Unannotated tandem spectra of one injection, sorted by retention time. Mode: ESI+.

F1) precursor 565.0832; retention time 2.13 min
Ion m/z,INTENSITY
116.9684,41
134.9794,13
195.0353,287
268.9452,26
310.9947,36
329.0058,139
353.0465,25
369.8759,21
371.0540,999
565.0800,61

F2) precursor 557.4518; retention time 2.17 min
Ion m/z,INTENSITY
69.0486,68
69.0566,22
95.0905,11
119.0843,12
173.1306,29
223.0497,17
232.9815,34
321.0294,40
347.2925,42
349.2405,42
363.2992,53
377.0848,54
433.1476,99
433.1667,70
453.2242,24
497.3203,50
501.2113,75
522.4258,43
539.4446,52
557.4575,999

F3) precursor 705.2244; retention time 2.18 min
Ion m/z,INTENSITY
195.0360,17
217.0179,521
455.1343,269
509.5450,15
511.1989,942
705.2278,999

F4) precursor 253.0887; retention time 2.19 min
Ion m/z,INTENSITY
59.0646,397
88.9376,48
114.9532,53
116.9686,792
134.9796,58
152.9880,42
177.0218,17
195.0356,999
253.0895,91

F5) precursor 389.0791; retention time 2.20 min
Ion m/z,INTENSITY
114.9523,14
116.9686,357
134.9792,50
152.9894,25
195.0358,999
329.0092,11
371.0539,191

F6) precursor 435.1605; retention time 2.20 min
Ion m/z,INTENSITY
83.0534,94
116.9676,153
134.9757,20
147.0186,41
165.0309,176
183.0436,35
195.0389,36
215.0858,75
229.0071,285
314.9845,152
323.0251,92
378.1002,100
379.0920,100
379.1108,133
417.1718,140
435.1633,999

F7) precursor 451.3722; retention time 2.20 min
Ion m/z,INTENSITY
59.0636,67
59.0677,11
59.0764,34
116.9693,63
257.0435,47
295.2008,25
322.0340,195
378.0943,113
433.3688,91
434.1535,999
451.3716,93

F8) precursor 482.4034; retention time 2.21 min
Ion m/z,INTENSITY
104.1076,274
133.0870,233
149.0257,41
183.2131,136
298.0810,116
447.3467,213
465.3742,999
482.4003,358
482.4103,427

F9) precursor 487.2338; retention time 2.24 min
Ion m/z,INTENSITY
146.8748,97
148.8878,62
151.0499,16
217.0975,38
232.9819,247
235.1068,153
281.0627,11
281.0769,11
324.9142,274
342.9251,71
427.0113,999
427.0470,53
445.0165,41
487.2379,305

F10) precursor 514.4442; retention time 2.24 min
Ion m/z,INTENSITY
104.1149,61
201.1582,21
289.1548,102
295.2407,51
433.4002,125
454.1873,999
455.3114,176
461.3972,32
473.2208,33
473.2472,549
473.2929,33

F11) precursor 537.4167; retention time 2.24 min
Ion m/z,INTENSITY
59.0646,75
184.0778,999
184.0896,533
282.0497,165
477.2861,429
477.3262,429
486.6772,217
501.3878,220
519.4029,336
519.4215,224

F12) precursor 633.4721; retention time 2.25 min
Ion m/z,INTENSITY
295.1962,61
299.1384,92
301.1195,31
333.1466,13
335.1933,16
353.1935,13
377.2074,25
427.1493,36
431.3189,13
439.2934,15
548.3555,45
551.4370,61
573.2087,44
573.2357,23
573.2829,59
573.3629,16
573.4156,999
591.4315,32
615.4286,58
616.1910,14
631.4116,21
631.4595,17

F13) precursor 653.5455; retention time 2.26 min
Ion m/z,INTENSITY
184.0690,51
186.0764,56
295.1935,241
296.1977,114
313.2044,60
371.1789,33
459.2394,64
533.2023,53
551.4205,40
552.4399,369
563.3174,42
593.2247,83
593.2990,35
593.4073,999
594.3350,31
611.4253,88
612.2884,38
612.4719,44
612.4902,41
633.4197,84
635.4225,325
653.5430,161

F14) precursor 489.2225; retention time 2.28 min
Ion m/z,INTENSITY
146.8777,9
148.8881,62
232.9815,390
233.0288,45
251.0088,47
294.9924,182
295.1852,64
387.1201,44
429.1558,62
433.1539,62
489.2203,999

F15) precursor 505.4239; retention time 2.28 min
Ion m/z,INTENSITY
207.9337,97
217.0163,247
229.0007,152
263.1255,54
295.1901,115
404.1204,135
435.1721,385
445.3071,141
462.2797,216
464.1666,289
464.3170,578
487.3158,999
487.4295,296
505.4305,829

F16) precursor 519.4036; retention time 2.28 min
Ion m/z,INTENSITY
195.1016,63
331.2918,123
437.2015,141
460.2378,96
460.2496,289
460.2726,241
483.3909,148
501.3914,403
502.4106,101
519.3970,999

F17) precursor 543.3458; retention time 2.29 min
Ion m/z,INTENSITY
104.1142,29
125.0008,43
162.9467,60
217.0132,28
240.1010,82
242.9119,30
341.2987,71
459.2291,82
473.1227,277
483.1722,189
484.2550,126
506.3563,65
543.3433,999

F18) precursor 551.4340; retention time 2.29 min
Ion m/z,INTENSITY
135.0865,63
184.0754,24
233.9816,18
234.9795,55
295.0035,21
295.1934,999
313.2025,167
357.2963,34
431.1471,81
431.1848,37
439.1498,19
490.2292,93
491.2275,383
493.2064,13
510.3048,54
533.4573,69
551.4347,216

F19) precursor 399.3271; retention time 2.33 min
Ion m/z,INTENSITY
143.0477,24
232.9769,272
277.2212,99
279.2173,999
280.2185,99
280.2256,199
295.2011,204
297.2223,307
298.2039,369
339.2377,73
339.2761,419
357.2762,150
378.6765,115
381.3029,213

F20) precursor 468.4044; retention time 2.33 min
Ion m/z,INTENSITY
71.0928,63
391.3598,74
405.3710,300
415.3550,999
415.3917,265
427.0091,231
427.2613,77
432.3615,155
433.3704,534
451.3837,40
468.4053,543

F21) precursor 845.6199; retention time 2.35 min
Ion m/z,INTENSITY
104.1039,8
105.1102,58
184.0738,69
525.3704,17
546.3694,141
650.4394,58
651.4147,19
651.4475,328
785.4026,21
785.4427,169
786.4367,84
818.5396,237
818.5760,32
827.5269,87
845.6274,999

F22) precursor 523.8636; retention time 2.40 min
Ion m/z,INTENSITY
104.1071,55
125.0002,67
184.0730,999
258.1111,129
341.3020,158
341.3285,37
447.2827,28
505.4218,30
506.3583,962
506.3920,60
523.8679,15

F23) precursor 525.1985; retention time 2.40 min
Ion m/z,INTENSITY
60.0862,19
86.0986,51
104.1088,226
105.1133,22
125.0007,93
166.0655,35
184.0737,999
185.0768,133
258.1109,58
341.3091,57
342.3083,17
342.3272,15
447.2865,68
448.2797,42
506.3607,372
507.3610,319
522.7180,53

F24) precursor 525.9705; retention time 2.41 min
Ion m/z,INTENSITY
86.0997,54
104.1082,191
105.1128,60
124.9996,82
184.0733,999
185.0773,321
342.3067,67
448.2876,29
507.3633,575
508.3744,53
523.7117,84
523.7499,39

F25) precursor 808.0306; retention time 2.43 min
Ion m/z,INTENSITY
104.1107,42
341.3022,32
487.2783,231
506.3434,19
506.3695,25
546.3525,999
808.0297,396

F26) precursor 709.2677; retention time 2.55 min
Ion m/z,INTENSITY
146.8733,49
232.9779,90
324.9103,122
427.0123,999
445.0154,34
445.0353,76
515.2429,31
709.2665,938

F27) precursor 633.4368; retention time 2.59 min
Ion m/z,INTENSITY
59.0720,7
195.0363,18
299.1297,17
327.1415,23
353.2062,39
355.2133,21
429.1674,27
498.1493,61
501.1309,14
515.2239,29
571.1709,15
573.1617,15
615.4307,64
633.4412,999

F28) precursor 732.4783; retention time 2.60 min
Ion m/z,INTENSITY
86.1022,41
184.0666,30
489.3446,109
549.4114,90
613.3346,81
634.4719,28
672.3830,340
672.4179,57
672.4490,85
673.3954,213
732.4823,999

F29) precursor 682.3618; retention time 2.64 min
Ion m/z,INTENSITY
337.0219,8
393.0834,9
469.1196,6
525.1824,35
581.2434,117
637.3054,214
682.3626,999

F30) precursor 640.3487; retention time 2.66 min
Ion m/z,INTENSITY
337.0247,21
338.0272,52
339.0327,68
340.0349,27
394.0879,26
395.0899,58
396.0981,24
471.1238,41
472.1261,32
526.1837,61
527.1849,152
528.1882,262
582.2471,40
583.2484,259
584.2505,999
638.3019,32

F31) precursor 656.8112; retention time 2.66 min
Ion m/z,INTENSITY
337.0209,26
338.0304,20
393.0885,23
471.1155,18
525.1564,12
525.1810,99
526.1724,21
526.1975,28
527.1870,91
581.2402,255
582.2366,81
583.2480,397
635.3055,12
637.3063,637
638.3123,29
639.3124,999
640.3231,25
648.2882,15
654.3325,48
656.8100,177

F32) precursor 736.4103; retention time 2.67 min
Ion m/z,INTENSITY
100.1134,109
100.1240,16
184.0732,9
337.0253,97
349.9960,13
393.0855,132
469.1170,62
488.1025,21
525.1818,254
581.2383,472
581.2755,60
637.3097,156
637.3433,35
714.2589,44
736.4094,999

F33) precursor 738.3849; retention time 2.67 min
Ion m/z,INTENSITY
102.0701,19
102.0918,119
102.1272,27
337.0303,12
337.0381,29
525.1799,116
581.2394,423
637.3051,672
637.3542,24
720.2940,95
736.2746,44
738.3891,999

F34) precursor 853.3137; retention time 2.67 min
Ion m/z,INTENSITY
217.0169,383
639.3367,9
659.2854,747
793.2563,10
853.3150,999

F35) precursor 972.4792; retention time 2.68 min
Ion m/z,INTENSITY
525.1814,18
581.2427,134
637.3056,999
654.3316,270
972.4835,192

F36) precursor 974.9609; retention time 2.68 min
Ion m/z,INTENSITY
525.1740,17
525.1913,20
581.2426,206
582.2482,11
583.2527,11
637.3058,999
638.3043,58
639.3134,42
640.3286,26
641.3200,19
654.3327,158
656.3300,18
657.1977,18
659.2856,690
966.4444,18
971.7948,17
971.8395,22
974.9550,674

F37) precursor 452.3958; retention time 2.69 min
Ion m/z,INTENSITY
57.0745,27
60.0821,28
89.0600,40
133.0875,124
195.0326,50
239.1510,130
309.2131,42
310.2072,74
310.2210,74
332.2527,22
369.2087,23
392.2144,47
416.3701,147
416.3902,24
434.3616,50
435.1675,100
435.3667,999
452.3999,471

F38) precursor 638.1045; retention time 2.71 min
Ion m/z,INTENSITY
147.1180,11
175.0153,10
239.0471,13
337.0230,134
338.0288,19
393.0872,97
394.0887,12
469.1192,46
470.1233,15
525.1807,292
526.1833,129
579.4510,12
580.4206,12
581.2438,999
582.2463,559
635.2877,24
636.2914,24

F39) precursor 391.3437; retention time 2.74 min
Ion m/z,INTENSITY
71.0865,10
81.0713,11
116.9692,77
134.9765,14
149.0239,190
195.0364,114
195.1221,13
196.0420,38
197.0410,71
232.9868,14
251.0493,55
309.2106,999
327.2228,129
331.2445,54
350.2073,22
350.2371,161
373.0487,17
373.0661,58

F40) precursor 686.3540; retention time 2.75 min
Ion m/z,INTENSITY
181.0266,23
313.1178,23
369.1826,60
557.2053,84
581.2464,46
613.2628,171
613.3166,14
626.3073,28
645.3238,11
667.1976,26
669.3341,999
686.3612,163

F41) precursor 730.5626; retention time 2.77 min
Ion m/z,INTENSITY
89.0620,22
117.0898,6
133.0858,25
177.1138,12
184.0709,29
343.3214,11
503.3228,8
514.2387,11
536.3873,13
545.2444,11
641.4737,9
670.3344,24
689.4448,21
712.3550,9
713.4793,6
713.5392,107
730.5676,999

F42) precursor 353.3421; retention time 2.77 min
Ion m/z,INTENSITY
57.0733,30
109.0963,21
111.1152,21
127.0848,45
146.8742,141
148.8904,123
190.9350,56
232.2498,123
232.9847,999
293.0045,495
353.3383,227

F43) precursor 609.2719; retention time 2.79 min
Ion m/z,INTENSITY
147.1179,16
175.1108,9
193.1205,138
217.0151,20
229.1154,43
232.9844,26
257.0921,27
279.1140,47
353.1859,19
361.0926,21
393.0360,27
413.8938,14
415.2075,460
415.3227,21
467.1999,7
549.1737,55
549.2067,8
553.2156,103
609.2706,999

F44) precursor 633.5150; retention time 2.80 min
Ion m/z,INTENSITY
59.0635,201
59.0727,76
195.0364,258
299.1386,160
335.1961,56
353.1982,98
355.2154,777
355.2379,70
355.2514,104
498.1455,302
571.1843,478
615.4440,229
633.5184,999

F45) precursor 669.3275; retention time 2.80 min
Ion m/z,INTENSITY
181.0325,101
195.0379,78
313.1234,33
339.8784,34
369.1882,72
440.9901,118
441.9734,196
442.0031,39
557.1982,206
557.2179,88
625.1984,93
634.9941,141
635.0297,141
669.3220,999

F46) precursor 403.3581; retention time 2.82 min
Ion m/z,INTENSITY
81.0713,69
95.0900,43
107.0867,34
109.0657,23
116.9690,59
125.0942,37
135.1148,45
137.0600,344
195.0343,104
195.0458,31
209.0170,48
209.0533,119
209.0782,147
209.1114,48
217.0187,65
291.0752,56
319.2643,98
321.2087,266
333.2851,40
361.2338,63
362.1996,125
403.3556,999

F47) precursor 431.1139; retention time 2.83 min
Ion m/z,INTENSITY
116.9685,220
134.9790,35
152.9987,11
195.0351,590
195.0608,11
237.0827,999
237.1960,13
431.1075,72

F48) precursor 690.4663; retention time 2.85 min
Ion m/z,INTENSITY
184.0736,278
219.1863,16
496.3352,30
507.3667,41
619.5175,18
630.3279,97
690.4679,999

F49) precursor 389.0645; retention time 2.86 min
Ion m/z,INTENSITY
116.9682,383
134.9786,52
152.9889,23
195.0358,999
329.0068,21
371.0549,161
389.0645,53

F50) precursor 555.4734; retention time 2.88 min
Ion m/z,INTENSITY
59.0651,999
195.0440,521
207.0575,245
281.0508,71
319.2232,228
355.0690,401
356.0705,80
372.0982,226

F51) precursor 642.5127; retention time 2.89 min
Ion m/z,INTENSITY
133.0885,79
177.1110,18
245.2265,23
299.2937,8
325.2103,35
353.2095,9
362.2364,19
415.2463,40
448.3557,31
522.5288,11
625.4699,12
625.4934,193
642.5139,999

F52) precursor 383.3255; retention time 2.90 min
Ion m/z,INTENSITY
197.1281,26
198.9612,52
235.0773,57
323.2218,160
339.0078,57
383.3244,999

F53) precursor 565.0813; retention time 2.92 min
Ion m/z,INTENSITY
116.9676,43
195.0366,296
252.9542,12
268.9486,49
295.0012,19
310.9993,62
329.0083,142
353.0469,33
371.0538,999
565.0845,92

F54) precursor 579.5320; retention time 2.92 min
Ion m/z,INTENSITY
95.0876,36
109.0989,45
125.0952,43
171.1031,78
189.1653,31
195.0356,72
245.2256,43
249.2201,35
279.2370,53
385.2199,55
385.3433,69
401.3321,45
419.3400,34
437.3557,46
519.2494,51
519.3693,51
543.4701,69
543.5013,39
561.3729,53
561.4869,540
561.5206,57
579.5303,999

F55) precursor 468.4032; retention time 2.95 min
Ion m/z,INTENSITY
173.1294,48
195.0383,205
273.1776,61
317.2794,262
405.3677,999
409.3375,297
415.3479,112
425.2961,189
433.3726,497
450.3307,312
451.3559,312
451.3790,156
468.3980,318

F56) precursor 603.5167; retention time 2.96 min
Ion m/z,INTENSITY
59.0667,12
183.0413,11
195.0382,38
229.0054,12
305.2644,31
323.2778,298
435.1621,76
543.2081,6
544.3890,19
562.3972,19
603.5151,999

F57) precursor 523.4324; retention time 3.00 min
Ion m/z,INTENSITY
469.4052,513
470.4071,44
487.4079,553
488.4112,179
505.3889,137
505.4237,959
506.4312,183
523.4346,999

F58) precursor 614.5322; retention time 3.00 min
Ion m/z,INTENSITY
139.1099,55
149.1353,40
152.0834,20
155.1060,41
165.1282,53
167.1390,71
175.1428,22
183.1399,22
245.2155,26
245.2333,171
263.2348,204
279.2392,27
281.2483,999
299.2581,329
317.2701,993
341.3040,30
555.1595,58
561.4864,162
579.5038,704
597.4539,20
597.5002,478
614.5307,305

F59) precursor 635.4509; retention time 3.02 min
Ion m/z,INTENSITY
59.0641,6
195.0375,17
337.2050,43
339.2510,14
353.1989,32
355.2167,179
373.2299,7
383.3117,26
547.3310,9
619.4838,9
633.4385,14
633.4509,24
635.4587,999

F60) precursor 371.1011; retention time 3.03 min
Ion m/z,INTENSITY
116.9681,446
116.9857,56
134.9776,69
177.0228,29
177.1363,39
178.0302,30
182.8395,40
184.8517,80
192.8950,51
195.0359,999
232.9759,34
266.9968,155
268.9590,85
281.0486,37
285.0105,50
293.0020,38
299.0621,38
310.9987,222
329.0110,212
353.0429,136
355.0685,165
371.0980,92

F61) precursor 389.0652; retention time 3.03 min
Ion m/z,INTENSITY
114.9525,11
116.9687,384
134.9790,49
152.9890,30
195.0353,999
329.0101,21
371.0540,153
389.0630,49

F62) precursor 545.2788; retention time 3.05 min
Ion m/z,INTENSITY
98.9892,16
131.0260,11
144.9468,22
165.0304,40
183.0408,184
229.0020,386
281.1326,10
379.1078,154
435.1691,999
545.2777,334

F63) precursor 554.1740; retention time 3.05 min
Ion m/z,INTENSITY
73.0484,19
207.0334,234
223.0644,242
225.0448,20
265.0136,18
266.9984,295
281.0513,487
285.0129,57
297.0817,51
339.0324,50
341.0158,13
355.0675,753
371.1000,999
537.1562,110

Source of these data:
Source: Homo sapiens
Study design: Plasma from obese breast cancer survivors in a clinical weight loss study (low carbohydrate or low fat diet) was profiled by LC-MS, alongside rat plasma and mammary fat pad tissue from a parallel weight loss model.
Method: QTOF positive mode
Material: plasma
Title: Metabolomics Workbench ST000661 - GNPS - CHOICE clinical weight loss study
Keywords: Metabolomics Workbench, ST000661, MS analysis
Accession: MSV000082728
